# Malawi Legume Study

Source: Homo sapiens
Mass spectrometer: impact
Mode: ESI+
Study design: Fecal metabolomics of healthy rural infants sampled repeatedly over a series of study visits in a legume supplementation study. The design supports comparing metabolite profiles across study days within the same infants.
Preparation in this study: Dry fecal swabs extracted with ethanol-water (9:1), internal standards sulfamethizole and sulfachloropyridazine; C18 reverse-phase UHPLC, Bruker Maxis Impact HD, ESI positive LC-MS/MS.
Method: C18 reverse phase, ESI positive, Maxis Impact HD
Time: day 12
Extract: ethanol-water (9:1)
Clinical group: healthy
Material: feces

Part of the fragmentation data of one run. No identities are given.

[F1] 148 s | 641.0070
637.993=341; 608.203=317; 602.026=999; 601.991=623; 599.886=329; 562.018=576; 537.063=341; 510.068=294; 493.436=364; 493.306=329; 470.234=399; 453.980=294; 386.313=317; 365.150=341; 337.110=399; 312.090=352; 306.944=329; 298.996=305; 290.778=317; 185.954=305; 177.062=376; 167.116=305

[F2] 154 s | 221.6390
206.115=322; 180.023=45; 162.996=47; 161.124=45; 155.089=31; 149.058=61; 148.103=56; 147.043=125; 139.096=70; 135.046=42; 126.038=51; 121.062=87; 112.115=33; 108.857=37; 108.052=122; 107.048=999; 107.014=42; 100.075=38; 99.092=54; 99.079=31; 87.043=40

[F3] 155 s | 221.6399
216.996=22; 207.121=62; 206.119=249; 205.917=40; 205.049=24; 203.084=36; 198.962=37; 198.018=31; 175.984=22; 167.023=29; 163.067=36; 160.998=32; 155.006=30; 149.060=37; 149.039=34; 147.046=75; 146.163=24; 108.055=40; 107.049=999; 106.051=34; 105.042=40; 100.076=69

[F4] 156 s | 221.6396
216.979=42; 206.980=37; 206.172=32; 206.122=330; 201.027=28; 198.013=75; 192.031=32; 190.042=40; 186.091=44; 175.078=49; 163.040=53; 149.055=39; 122.067=32; 121.064=84; 108.051=98; 107.049=999; 100.074=58; 99.094=46; 97.993=49; 86.095=53; 84.960=49; 77.075=60

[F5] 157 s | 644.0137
644.010=999; 641.498=78; 640.997=157; 634.869=31; 617.963=36; 602.023=155; 579.957=41; 546.670=40; 545.267=34; 539.994=31; 507.316=39; 462.144=31; 421.175=39; 420.864=35; 407.065=33; 395.910=36; 352.942=44; 280.005=40; 261.924=43; 256.161=31; 247.017=44; 183.155=31

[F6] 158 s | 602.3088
602.311=999; 566.298=127; 519.621=120; 518.267=323; 497.167=161; 464.122=127; 457.278=113; 370.226=155; 327.151=117; 278.071=110; 275.176=148; 244.138=113; 231.045=134; 226.120=117; 216.122=175; 207.126=185; 206.119=505; 180.099=113; 176.099=124; 171.108=137; 150.090=199; 147.045=360

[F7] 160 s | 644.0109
644.009=999; 642.506=85; 642.217=55; 640.999=299; 602.026=133; 583.029=41; 578.132=41; 550.335=52; 482.102=38; 462.255=61; 452.966=36; 408.118=36; 381.062=46; 360.053=42; 358.944=37; 287.964=46; 285.040=36; 246.927=58; 229.131=36; 207.943=37; 175.037=48; 149.058=38

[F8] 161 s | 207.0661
207.068=999; 197.007=79; 195.129=72; 190.044=64; 189.095=55; 176.105=60; 175.038=694; 174.996=55; 150.053=62; 150.031=72; 149.027=55; 148.046=76; 147.046=443; 136.056=67; 134.033=52; 132.022=86; 119.051=193; 105.048=72; 105.035=76; 101.054=64; 88.949=74; 77.038=74

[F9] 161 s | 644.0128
644.012=999; 642.341=32; 641.994=57; 641.502=36; 641.230=80; 641.070=44; 641.007=214; 606.119=38; 602.009=63; 531.571=40; 529.199=44; 526.688=53; 443.172=34; 436.070=32; 334.093=33; 317.066=47; 288.007=33; 233.031=34; 209.111=31; 180.100=37; 152.027=37; 105.037=37

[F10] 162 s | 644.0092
644.012=999; 641.510=32; 641.003=186; 603.017=24; 602.025=37; 582.007=27; 556.080=25; 531.668=23; 518.003=27; 496.875=25; 485.978=31; 438.008=23; 375.962=28; 339.230=21; 308.720=25; 273.112=24; 225.017=21; 207.983=24; 186.008=24; 182.025=23; 140.992=24; 140.070=26

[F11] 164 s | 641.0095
622.023=258; 603.014=233; 602.024=999; 582.023=300; 504.241=258; 503.043=250; 497.161=266; 456.993=216; 435.890=233; 431.687=216; 368.889=208; 366.320=208; 363.178=258; 356.339=208; 311.952=258; 289.084=275; 272.115=325; 248.983=208; 229.158=208; 206.082=266; 146.100=250; 125.991=208

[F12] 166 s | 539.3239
539.322=999; 536.306=60; 488.544=73; 467.328=60; 445.993=58; 407.938=58; 396.206=67; 393.287=95; 375.276=73; 345.177=67; 278.215=64; 277.196=97; 260.074=109; 249.134=67; 242.152=67; 207.116=93; 206.124=123; 203.137=62; 171.148=135; 147.048=105; 129.058=70; 100.078=99

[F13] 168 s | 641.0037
641.002=683; 639.400=202; 638.997=202; 621.981=228; 602.031=999; 582.023=310; 568.287=196; 542.028=291; 490.014=196; 487.232=209; 457.256=202; 386.045=183; 377.058=259; 327.195=190; 317.101=215; 288.067=190; 279.130=183; 246.929=190; 233.039=240; 231.082=190; 227.049=202; 168.004=392

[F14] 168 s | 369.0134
369.012=881; 367.173=911; 349.003=911; 348.755=999; 343.902=705; 339.109=999; 338.994=823; 332.953=764; 327.880=823; 307.962=911; 304.156=940; 288.952=764; 273.129=764; 271.061=793; 253.946=793; 235.013=705; 232.929=705; 227.175=705; 213.086=999; 162.140=940; 120.078=676; 86.097=881

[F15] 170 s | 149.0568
149.060=999; 146.024=79; 133.049=87; 132.052=74; 132.003=49; 130.084=49; 122.018=90; 106.961=60; 105.034=513

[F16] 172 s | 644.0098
644.011=999; 641.884=35; 641.498=60; 641.280=35; 641.008=139; 637.971=45; 615.358=45; 604.027=33; 603.029=79; 602.030=170; 598.888=43; 578.724=36; 541.138=34; 537.666=36; 530.596=48; 521.018=37; 479.253=37; 435.960=39; 405.034=41; 367.993=34; 311.949=43; 201.040=39

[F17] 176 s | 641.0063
639.317=224; 614.318=233; 602.016=999; 597.969=387; 543.019=284; 518.015=233; 494.967=250; 486.162=258; 481.985=241; 384.112=233; 383.680=301; 381.042=241; 355.035=301; 343.095=267; 277.193=215; 265.049=284; 194.103=215; 184.080=241; 153.026=275; 145.099=233; 129.091=233; 121.086=215

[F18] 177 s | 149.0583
149.059=999; 146.032=53; 134.036=68; 132.007=44; 122.063=53; 105.067=44; 105.033=158

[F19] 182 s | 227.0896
227.089=999; 222.032=103; 215.019=71; 211.989=71; 210.125=71; 205.089=197; 185.924=74; 181.957=116; 177.017=74; 173.087=119; 170.960=90; 169.083=93; 160.990=71; 142.929=77; 140.074=74; 140.043=74; 137.057=342; 134.064=77; 122.036=81; 117.004=74; 107.051=84; 81.071=77

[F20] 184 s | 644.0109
644.009=999; 641.483=30; 640.999=216; 637.976=28; 602.016=94; 594.915=38; 589.304=26; 563.066=26; 544.131=31; 520.997=31; 505.066=28; 496.863=26; 375.074=26; 361.895=25; 339.191=28; 318.085=26; 296.952=37; 232.928=26; 212.057=27; 181.029=33; 145.027=27; 128.108=26

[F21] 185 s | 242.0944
242.095=999; 231.078=45; 229.083=131; 229.036=49; 225.146=62; 222.098=65; 221.068=46; 215.022=111; 214.065=63; 198.024=42; 197.014=227; 193.063=74; 188.060=46; 183.073=46; 179.008=89; 176.062=42; 174.065=45; 174.038=54; 173.064=49; 160.994=68; 150.070=66; 137.060=122

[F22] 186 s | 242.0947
242.095=999; 237.135=34; 229.084=121; 226.146=30; 222.082=30; 210.017=29; 205.084=44; 198.020=40; 197.014=122; 196.041=41; 187.073=28; 183.074=31; 180.008=77; 179.001=71; 177.074=81; 174.048=63; 171.988=28; 160.991=82; 156.030=27; 150.067=46; 137.060=307; 122.028=32

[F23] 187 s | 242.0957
242.094=999; 229.083=35; 222.029=37; 221.002=66; 215.035=58; 203.164=34; 197.013=123; 195.051=59; 187.076=48; 183.072=56; 180.104=40; 179.011=35; 174.045=95; 169.070=42; 160.991=95; 154.053=43; 141.041=43; 138.069=58; 137.061=293; 116.983=37; 101.002=63; 94.044=56

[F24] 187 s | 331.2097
331.210=999; 329.687=28; 329.195=89; 329.159=32; 315.206=26; 291.104=26; 271.089=26; 267.114=28; 248.165=37; 241.112=29; 228.124=29; 217.075=29; 203.975=44; 184.098=26; 180.082=30; 167.109=28; 154.075=28; 150.068=35; 149.062=411; 149.020=32; 105.036=57; 85.029=29

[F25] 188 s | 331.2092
331.209=999; 329.196=91; 313.268=23; 309.013=22; 289.068=20; 283.952=16; 283.086=30; 281.009=20; 275.199=19; 267.032=18; 227.140=17; 221.047=15; 213.079=17; 198.070=17; 195.107=17; 182.089=22; 167.098=15; 164.065=16; 159.078=18; 149.060=357; 110.069=17; 105.050=19

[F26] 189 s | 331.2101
331.210=999; 329.195=114; 319.175=16; 317.984=16; 314.272=25; 301.186=16; 293.065=15; 284.006=15; 267.100=22; 237.147=20; 235.012=17; 212.124=16; 209.768=15; 203.147=16; 192.887=21; 150.085=20; 150.065=33; 149.059=306; 125.061=16; 110.069=16; 105.032=34; 95.087=21

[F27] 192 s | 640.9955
641.000=999; 639.301=184; 638.380=184; 622.042=210; 603.052=191; 603.018=210; 602.022=973; 563.982=191; 544.902=223; 471.179=210; 468.296=191; 398.057=191; 391.970=217; 361.960=191; 338.097=197; 317.086=184; 280.026=184; 250.020=256; 247.926=184; 235.932=177; 198.005=230; 154.096=184

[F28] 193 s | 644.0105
644.008=999; 641.996=64; 641.720=22; 641.498=67; 641.248=31; 641.009=141; 630.981=38; 603.002=26; 602.022=115; 582.015=26; 563.010=29; 525.087=22; 502.824=23; 497.069=22; 489.107=22; 454.011=24; 376.116=22; 366.068=22; 332.160=21; 263.168=21; 188.053=25; 144.046=21

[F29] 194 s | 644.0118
644.011=999; 642.335=25; 641.511=56; 641.440=27; 641.312=24; 640.997=223; 638.297=22; 637.979=29; 637.790=30; 622.038=40; 602.015=75; 594.153=21; 573.177=25; 560.805=22; 512.922=31; 424.091=29; 420.972=22; 371.424=22; 362.192=24; 336.057=22; 314.168=24; 288.944=30

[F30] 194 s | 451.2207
451.220=999; 415.231=55; 409.202=59; 408.024=52; 402.026=50; 389.948=55; 386.122=50; 381.264=52; 380.425=57; 373.123=50; 359.072=59; 350.959=59; 337.115=96; 319.156=55; 303.170=75; 227.118=53; 224.161=48; 214.077=53; 199.090=52; 198.076=48; 86.097=75; 80.946=59

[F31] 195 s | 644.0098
644.011=999; 642.289=44; 641.503=83; 640.997=178; 603.019=64; 602.032=55; 594.909=35; 541.998=44; 534.090=53; 476.961=34; 455.986=53; 446.802=39; 438.130=35; 394.218=49; 352.950=36; 287.947=38; 285.127=33; 259.996=33; 215.144=34; 207.066=40; 162.063=33; 129.108=34

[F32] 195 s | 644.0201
642.286=462; 641.911=201; 641.365=201; 641.006=999; 602.024=624; 591.358=181; 582.028=228; 562.008=268; 524.865=201; 480.213=201; 438.204=181; 381.084=181; 376.058=181; 361.974=188; 335.201=208; 329.953=248; 300.086=181; 269.017=201; 227.186=248; 211.113=208; 201.099=228; 167.072=174

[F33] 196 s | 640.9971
640.999=999; 635.833=158; 625.289=293; 602.023=660; 541.114=152; 539.996=243; 524.887=181; 512.357=169; 435.990=152; 393.967=203; 358.955=169; 353.145=169; 328.132=192; 298.123=158; 297.141=169; 293.152=254; 256.055=147; 235.007=152; 215.142=175; 213.051=147; 177.055=344; 143.116=169

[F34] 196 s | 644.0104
644.008=999; 642.352=46; 642.291=48; 602.014=116; 582.026=54; 542.014=49; 540.005=106; 505.002=38; 486.789=40; 380.152=51; 329.847=42; 327.695=44; 289.003=49; 286.995=47; 268.993=40; 218.116=40; 205.990=38; 183.954=38; 181.980=43; 177.051=57; 147.045=47; 137.058=38

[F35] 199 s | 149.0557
149.059=999; 137.030=73; 130.970=40; 105.041=152; 88.015=42

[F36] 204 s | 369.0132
355.956=584; 350.003=569; 327.996=415; 327.146=400; 308.995=507; 298.988=369; 291.939=446; 248.977=476; 247.933=999; 246.978=400; 246.937=446; 243.942=830; 213.128=400; 201.154=400; 152.984=553; 138.992=645; 125.997=446; 125.114=400; 125.001=369; 117.092=492; 100.082=430; 81.055=384

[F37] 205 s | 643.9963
642.269=250; 641.349=278; 641.004=999; 639.950=166; 634.242=178; 622.026=166; 602.019=855; 582.016=216; 566.654=200; 561.060=183; 551.176=161; 527.758=183; 472.239=161; 433.984=166; 389.102=205; 388.026=194; 320.881=161; 246.895=194; 231.906=178; 227.175=189; 205.069=161; 117.069=189

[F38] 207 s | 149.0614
149.061=999; 110.977=73; 106.034=49; 105.033=233

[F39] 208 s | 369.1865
360.250=542; 358.012=813; 348.990=542; 341.256=644; 341.172=576; 332.164=542; 329.950=508; 325.112=610; 324.998=474; 324.835=525; 321.211=474; 311.986=542; 297.777=542; 292.024=474; 265.257=542; 247.933=999; 246.927=491; 243.938=644; 221.082=559; 195.962=626; 159.099=559; 158.931=457

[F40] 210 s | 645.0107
645.006=999; 642.362=386; 622.012=397; 604.050=363; 595.030=341; 577.482=284; 565.115=295; 494.944=375; 436.931=420; 396.080=431; 339.225=284; 335.006=318; 315.940=409; 289.102=272; 279.142=306; 273.897=511; 268.869=329; 223.155=284; 219.171=272; 216.091=284; 215.137=284; 93.069=715

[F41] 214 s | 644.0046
644.013=999; 641.497=73; 641.359=38; 641.264=38; 641.012=167; 640.925=35; 638.983=37; 622.044=28; 617.978=33; 602.019=135; 498.217=27; 490.120=28; 389.021=30; 346.422=27; 343.987=29; 328.934=28; 249.110=27; 199.109=32; 188.771=27; 182.961=27; 176.977=27; 170.962=27

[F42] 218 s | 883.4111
883.412=375; 803.058=64; 782.695=74; 618.249=111; 617.250=268; 614.065=60; 589.259=126; 580.197=62; 439.189=379; 422.158=309; 413.056=64; 324.095=99; 323.092=999; 291.065=122; 263.069=59; 263.050=69; 257.207=59; 256.059=119; 208.059=62; 201.054=139; 147.052=57; 137.060=70

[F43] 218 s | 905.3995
905.394=999; 901.431=56; 882.589=38; 850.132=46; 750.813=44; 673.343=41; 666.248=41; 644.592=43; 644.260=38; 623.185=43; 597.236=94; 592.283=37; 561.981=40; 531.663=38; 446.159=52; 409.056=37; 337.101=35; 266.012=35; 263.141=49; 213.126=37; 175.042=80; 133.028=49

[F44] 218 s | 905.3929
905.392=999; 859.369=50; 832.018=52; 819.913=59; 791.361=55; 770.196=52; 611.217=101; 597.215=99; 596.243=77; 562.258=72; 491.474=77; 489.211=48; 487.575=55; 487.429=55; 482.259=48; 419.065=48; 418.169=57; 285.128=53; 239.074=66; 223.137=52; 200.037=64; 153.043=52

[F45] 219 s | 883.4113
883.416=627; 622.018=90; 618.246=124; 617.245=678; 589.258=129; 513.398=100; 440.184=119; 439.186=350; 437.101=87; 423.157=119; 422.159=126; 421.145=87; 377.307=83; 324.094=277; 323.090=999; 323.044=131; 315.137=187; 298.107=85; 291.062=114; 250.136=97; 207.059=112; 201.056=170

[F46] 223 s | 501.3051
501.304=228; 465.547=79; 399.160=79; 387.244=102; 386.248=312; 386.182=86; 375.163=61; 358.257=65; 342.207=80; 274.162=251; 273.157=999; 245.166=294; 229.156=139; 217.173=230; 165.090=67; 156.012=63; 137.132=77; 135.088=63; 132.081=67; 116.065=110; 95.087=77; 86.099=149

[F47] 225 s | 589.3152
587.281=30; 587.242=22; 467.246=23; 466.228=21; 465.224=25; 464.221=33; 345.171=20; 344.169=210; 343.165=999; 211.121=30; 164.070=40

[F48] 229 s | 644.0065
644.010=999; 641.502=87; 641.004=232; 640.961=41; 640.297=37; 603.025=41; 602.018=51; 582.024=57; 578.086=36; 500.289=34; 417.153=42; 363.128=34; 339.160=29; 320.957=35; 289.086=35; 278.906=34; 270.887=29; 264.921=30; 195.067=39; 181.103=41; 123.080=37; 86.059=30

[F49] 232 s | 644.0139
644.010=999; 640.996=151; 602.037=96; 600.796=37; 550.496=36; 542.020=76; 491.265=39; 477.883=40; 446.262=50; 397.968=45; 384.016=61; 359.935=37; 342.123=40; 330.163=45; 301.107=37; 296.950=45; 290.984=37; 265.159=45; 232.083=43; 181.053=55; 167.073=40; 89.062=53

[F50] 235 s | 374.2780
374.277=111; 357.267=36; 356.267=312; 355.263=999; 337.249=63; 313.216=30; 273.185=32; 247.168=65; 245.153=29; 214.169=28; 213.164=96; 207.136=30; 201.163=34; 185.131=33; 173.132=30; 171.117=42; 161.133=34; 159.117=79; 147.116=38; 145.104=27; 133.102=36; 119.085=35

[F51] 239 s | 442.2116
442.209=562; 425.320=145; 415.962=90; 353.680=460; 353.180=475; 351.086=240; 309.074=101; 308.066=188; 295.103=93; 268.169=148; 264.137=93; 247.119=107; 243.148=113; 203.181=104; 187.037=87; 177.056=240; 175.135=136; 151.078=209; 137.059=999; 119.047=107; 117.091=119; 117.029=87

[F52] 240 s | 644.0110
644.011=999; 641.507=45; 640.999=165; 614.983=33; 602.030=62; 584.055=35; 582.017=38; 567.742=25; 545.228=26; 541.127=34; 521.439=27; 509.553=39; 503.805=35; 487.936=43; 335.904=28; 321.120=30; 303.170=26; 291.133=26; 241.143=31; 235.000=26; 177.054=25; 144.119=31

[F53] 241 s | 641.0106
639.289=477; 628.034=447; 623.917=432; 623.144=403; 622.042=671; 602.015=999; 519.277=447; 508.151=462; 466.247=403; 460.186=492; 436.936=418; 435.981=507; 417.074=432; 377.083=418; 372.073=403; 368.178=597; 330.075=447; 287.142=537; 287.054=552; 284.022=507; 244.967=656; 210.111=462

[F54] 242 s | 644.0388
640.999=999; 640.871=629; 611.423=395; 602.022=579; 561.176=370; 553.315=333; 549.237=407; 542.179=444; 532.068=468; 527.213=321; 509.432=333; 502.156=419; 453.263=358; 391.194=321; 369.039=555; 305.003=345; 292.167=345; 271.145=555; 265.970=419; 229.135=444; 191.037=370; 182.976=345

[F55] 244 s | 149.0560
105.033=999

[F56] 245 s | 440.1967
417.081=52; 382.655=59; 380.938=73; 360.021=55; 326.113=54; 325.102=95; 308.064=117; 307.100=93; 295.095=55; 293.079=95; 263.070=55; 256.939=63; 249.052=54; 233.050=54; 227.182=50; 201.057=121; 197.084=59; 178.058=178; 177.056=999; 145.030=383; 129.068=71; 118.024=50

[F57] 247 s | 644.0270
641.519=460; 626.199=404; 602.008=999; 593.057=359; 582.024=404; 576.830=359; 513.189=438; 472.001=314; 465.045=292; 458.067=382; 410.488=348; 341.158=337; 330.967=314; 298.173=292; 264.041=415; 257.958=303; 233.788=359; 229.118=438; 181.050=382; 177.057=561; 163.099=303; 140.069=325

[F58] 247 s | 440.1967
440.200=36; 438.248=34; 425.120=39; 392.922=38; 351.088=95; 308.185=30; 308.068=73; 293.076=37; 239.145=35; 203.064=30; 201.054=36; 179.070=35; 178.058=138; 178.024=31; 177.055=999; 176.929=51; 172.128=35; 151.078=56; 151.061=31; 149.061=94; 146.028=32; 125.076=34

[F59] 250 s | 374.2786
374.278=466; 358.014=74; 357.275=76; 356.267=315; 355.265=999; 348.007=67; 337.249=183; 261.184=95; 248.176=99; 247.172=177; 245.158=87; 235.171=65; 229.165=79; 213.163=115; 211.148=130; 199.148=139; 187.148=81; 185.133=140; 161.130=70; 159.120=112; 133.101=94; 119.085=116

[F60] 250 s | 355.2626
355.268=999; 343.162=68; 337.250=93; 279.198=76; 242.045=76; 233.143=68; 207.145=71; 195.138=73; 191.104=68; 179.107=84; 176.151=82; 176.077=68; 175.117=68; 161.133=87; 159.117=98; 157.097=133; 149.128=87; 147.116=174; 131.053=63; 117.069=73; 101.062=63; 81.071=125
